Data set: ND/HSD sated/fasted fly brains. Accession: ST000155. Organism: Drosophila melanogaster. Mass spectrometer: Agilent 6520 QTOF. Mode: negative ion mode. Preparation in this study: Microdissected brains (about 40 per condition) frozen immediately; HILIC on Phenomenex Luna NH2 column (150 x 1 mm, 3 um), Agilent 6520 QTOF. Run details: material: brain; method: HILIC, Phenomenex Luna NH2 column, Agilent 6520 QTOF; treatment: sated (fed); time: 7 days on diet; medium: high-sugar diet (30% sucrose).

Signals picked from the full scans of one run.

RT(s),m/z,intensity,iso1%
14,1040.038,4.6e4,26
14,982.992,2.2e4,23
14,1002.923,4.1e3,14
94,623.571,6.7e3,-
94,651.601,4.0e3,68
95,595.540,4.2e3,-
98,624.560,9.2e3,42
98,698.407,3.6e3,42
99,697.295,2.5e4,37
99,239.059,5.5e3,22
99,596.531,5.0e3,-
99,165.040,3.7e3,-
100,423.326,7.7e3,26
100,580.338,6.5e3,37
100,313.078,3.8e3,-
101,564.537,1.4e4,40
101,564.343,1.3e4,42
101,536.507,7.3e3,40
101,563.550,4.7e3,-
101,535.517,3.8e3,-
102,205.159,2.3e4,15
102,336.326,2.2e4,27
102,600.514,1.5e4,52
103,280.264,2.5e5,20
103,278.248,3.3e4,23
103,282.277,1.5e4,-
103,572.483,8.9e3,49
103,300.270,6.8e3,24
103,599.527,5.8e3,-
103,571.494,5.0e3,-
104,671.266,1.1e4,38
104,323.234,5.0e3,-
105,846.600,1.2e4,46
105,377.220,3.7e3,29
105,413.290,3.7e3,30
106,816.572,4.0e4,50
106,842.587,3.3e4,47
106,840.573,1.6e4,49
106,356.280,1.6e4,27
106,820.577,1.4e4,44
